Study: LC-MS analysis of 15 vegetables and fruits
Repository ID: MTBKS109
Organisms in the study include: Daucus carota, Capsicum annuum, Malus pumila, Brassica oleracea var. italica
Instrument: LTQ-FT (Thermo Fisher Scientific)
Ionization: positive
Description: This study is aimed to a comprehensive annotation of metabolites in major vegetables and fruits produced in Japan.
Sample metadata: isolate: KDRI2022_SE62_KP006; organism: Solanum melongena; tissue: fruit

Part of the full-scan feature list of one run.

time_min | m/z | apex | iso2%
10.91 | 716.608 | 3.7e5 | -
10.91 | 718.608 | 3.1e5 | -
10.91 | 634.647 | 3.0e5 | -
10.91 | 550.686 | 2.6e5 | -
10.91 | 382.762 | 2.1e5 | -
10.98 | 800.572 | 2.9e5 | -
10.98 | 970.489 | 1.5e5 | -
11.13 | 290.847 | 1.8e6 | 27
11.13 | 542.731 | 1.4e6 | 53
11.13 | 458.770 | 1.3e6 | 42
11.13 | 374.808 | 1.2e6 | 35
11.13 | 626.692 | 1.1e6 | 60
11.13 | 710.653 | 8.6e5 | -
11.13 | 206.886 | 7.3e5 | -
11.13 | 712.652 | 6.4e5 | -
11.13 | 794.620 | 6.3e5 | -
11.13 | 878.579 | 5.2e5 | -
11.13 | 796.616 | 5.0e5 | -
11.13 | 880.575 | 4.8e5 | -
11.13 | 964.529 | 2.5e5 | -
11.13 | 651.794 | 2.2e5 | -
11.13 | 669.671 | 1.9e5 | -
11.13 | 336.948 | 1.8e5 | -
11.13 | 546.727 | 1.8e5 | -
11.13 | 798.604 | 1.7e5 | -
11.13 | 504.871 | 1.6e5 | -
11.13 | 626.786 | 1.5e5 | -
11.20 | 968.499 | 2.5e5 | -
11.26 | 380.774 | 6.2e5 | -
11.26 | 464.736 | 5.5e5 | -
11.26 | 884.540 | 3.3e5 | 75
11.26 | 802.578 | 2.7e5 | -
11.26 | 804.571 | 1.6e5 | -
11.32 | 342.818 | 6.7e5 | -
11.32 | 258.857 | 3.8e5 | -
11.32 | 296.813 | 1.7e5 | -
11.32 | 212.852 | 1.6e5 | -
11.44 | 175.119 | 4.9e5 | -
11.56 | 265.114 | 2.4e6 | -
11.72 | 362.132 | 4.3e5 | -
11.72 | 611.207 | 2.7e5 | -
11.77 | 293.145 | 3.5e6 | -
11.77 | 147.076 | 8.4e5 | -
11.77 | 489.191 | 2.6e5 | -
11.77 | 330.142 | 2.6e5 | -
11.77 | 614.737 | 1.9e5 | -
11.77 | 750.202 | 1.8e5 | -
11.77 | 634.268 | 1.8e5 | -
11.77 | 184.073 | 1.7e5 | -
11.77 | 748.640 | 1.5e5 | -
11.81 | 683.256 | 1.5e5 | -
11.85 | 243.183 | 1.7e5 | -
11.93 | 725.282 | 2.3e5 | -
11.96 | 250.139 | 3.2e5 | -
12.01 | 296.065 | 3.1e5 | -
12.01 | 682.274 | 2.1e5 | -
12.01 | 207.133 | 1.6e5 | -
12.06 | 446.185 | 4.0e5 | -
12.10 | 258.110 | 2.2e6 | -
12.10 | 284.134 | 1.8e5 | -
12.16 | 490.175 | 5.1e5 | -
12.20 | 685.238 | 6.8e5 | -
12.20 | 667.227 | 6.6e5 | 9
12.20 | 441.099 | 2.5e5 | -
12.24 | 343.123 | 2.0e6 | -
12.24 | 279.047 | 2.6e5 | -
12.24 | 309.129 | 2.3e5 | -
12.28 | 417.159 | 1.0e6 | -
12.28 | 455.115 | 5.9e5 | -
12.32 | 543.131 | 5.5e5 | -
12.32 | 505.174 | 4.4e5 | -
12.32 | 705.183 | 3.4e5 | -
12.36 | 423.089 | 2.0e5 | -
12.40 | 525.121 | 9.7e5 | 12
12.40 | 363.068 | 6.9e5 | -
12.40 | 687.173 | 5.6e5 | -
12.40 | 342.139 | 4.5e5 | -
12.40 | 849.223 | 2.4e5 | -
12.40 | 504.192 | 2.3e5 | -
12.40 | 1011.277 | 1.6e5 | -
12.40 | 472.165 | 1.5e5 | -
12.45 | 649.217 | 8.8e6 | 8
12.45 | 487.165 | 1.7e6 | 5
12.45 | 219.026 | 4.0e5 | -
12.45 | 811.270 | 3.9e5 | -
12.45 | 675.748 | 2.1e5 | -
12.45 | 451.144 | 1.8e5 | -
12.45 | 666.244 | 1.8e5 | -
12.45 | 843.093 | 1.5e5 | -
12.50 | 325.112 | 3.8e7 | 3
12.50 | 289.091 | 1.1e6 | -
12.50 | 307.102 | 5.0e5 | -
12.50 | 204.086 | 3.6e5 | -
12.50 | 469.154 | 3.1e5 | -
12.50 | 677.018 | 2.6e5 | -
12.50 | 673.219 | 2.2e5 | -
12.50 | 271.081 | 1.9e5 | -
12.50 | 612.644 | 1.6e5 | -
12.50 | 408.149 | 1.6e5 | -
12.50 | 384.150 | 1.5e5 | -
12.55 | 266.123 | 3.0e5 | -
12.66 | 203.150 | 2.8e5 | -
12.88 | 293.063 | 4.0e5 | -
12.88 | 358.170 | 2.4e5 | -
12.91 | 446.186 | 2.7e5 | -
12.91 | 255.107 | 1.9e5 | -
12.91 | 388.181 | 1.7e5 | -
12.95 | 723.193 | 5.9e5 | -
12.95 | 476.195 | 2.8e5 | -
12.95 | 370.170 | 2.5e5 | -
12.95 | 783.216 | 2.2e5 | -
13.00 | 543.131 | 7.7e5 | 12
13.00 | 487.165 | 7.1e5 | -
13.00 | 649.217 | 5.7e5 | -
13.00 | 343.123 | 4.9e5 | -
13.00 | 705.183 | 3.7e5 | -
13.00 | 525.121 | 2.2e5 | -
13.00 | 363.068 | 1.7e5 | -
13.00 | 276.118 | 1.6e5 | -
13.05 | 522.202 | 2.6e5 | -
13.05 | 620.238 | 1.6e5 | -
13.05 | 685.240 | 1.5e5 | -
13.11 | 458.186 | 2.7e6 | 5
13.11 | 483.156 | 3.7e5 | -
13.11 | 666.242 | 3.4e5 | -
13.11 | 321.104 | 1.6e5 | -
13.11 | 490.176 | 1.5e5 | -
13.15 | 504.191 | 2.4e6 | -
13.15 | 339.114 | 2.9e5 | -
13.20 | 381.078 | 1.6e6 | 7
13.20 | 360.149 | 5.6e5 | -
13.20 | 159.051 | 1.7e5 | -
13.24 | 264.071 | 7.9e5 | -
13.24 | 246.060 | 2.3e5 | -
13.24 | 702.263 | 1.9e5 | -
13.29 | 644.141 | 1.5e5 | -
13.34 | 593.191 | 2.1e5 | -
13.34 | 138.055 | 1.6e5 | -
13.50 | 193.070 | 1.2e6 | -
13.50 | 385.133 | 7.3e5 | -
13.50 | 630.107 | 2.6e5 | -
13.50 | 234.097 | 1.9e5 | -
13.50 | 601.154 | 1.5e5 | -
13.56 | 607.170 | 3.8e5 | -
13.62 | 645.126 | 3.6e5 | -
13.69 | 255.097 | 6.0e5 | -
13.69 | 484.116 | 4.3e5 | -
13.69 | 571.233 | 2.9e5 | -
13.92 | 664.116 | 1.1e6 | -
13.92 | 621.186 | 5.9e5 | -
13.92 | 607.207 | 4.4e5 | -
13.92 | 256.081 | 4.1e5 | -
13.92 | 291.129 | 2.9e5 | -
13.92 | 146.117 | 1.9e5 | -
13.98 | 659.140 | 3.7e5 | -
13.98 | 677.019 | 2.4e5 | -
13.98 | 675.747 | 2.2e5 | -
13.98 | 614.738 | 1.9e5 | -
15.26 | 230.990 | 2.8e5 | 7
15.26 | 245.076 | 2.1e5 | -
20.28 | 621.185 | 3.8e5 | -
20.28 | 802.259 | 2.3e5 | -
20.28 | 638.211 | 1.9e5 | -
20.28 | 607.207 | 1.7e5 | -
20.39 | 374.107 | 3.7e5 | -
20.54 | 182.081 | 1.6e5 | -
21.47 | 307.083 | 7.8e5 | -
21.47 | 613.157 | 7.6e5 | 13
23.51 | 245.076 | 5.4e5 | -
23.51 | 489.145 | 2.4e5 | -
24.34 | 182.081 | 5.3e5 | -
24.34 | 489.206 | 1.5e5 | -
24.74 | 321.165 | 2.2e5 | -
24.74 | 439.227 | 1.8e5 | -
24.82 | 445.216 | 2.6e5 | -
25.36 | 538.126 | 3.8e5 | 13
25.51 | 284.098 | 8.5e5 | -
25.79 | 286.092 | 2.4e5 | -
26.12 | 389.202 | 1.6e5 | -
26.29 | 481.105 | 1.8e5 | -
26.47 | 538.126 | 6.5e5 | 10
26.47 | 308.196 | 4.9e5 | -
27.00 | 342.140 | 3.0e5 | -
27.40 | 286.092 | 2.4e5 | -
27.75 | 251.139 | 1.5e5 | -
27.90 | 253.154 | 2.8e5 | -
28.02 | 773.212 | 5.1e5 | 10
28.26 | 250.131 | 3.8e5 | -
28.26 | 499.254 | 1.5e5 | -
28.50 | 251.139 | 3.5e5 | -
28.80 | 603.217 | 4.3e6 | 9
29.15 | 485.212 | 4.3e5 | -
29.22 | 166.086 | 2.4e6 | -
29.22 | 207.112 | 7.7e5 | -
29.22 | 430.265 | 3.0e5 | -
29.22 | 673.216 | 2.5e5 | -
29.22 | 677.022 | 2.0e5 | -
29.22 | 675.749 | 1.8e5 | -
29.22 | 612.644 | 1.5e5 | -
29.27 | 603.217 | 4.3e6 | 7
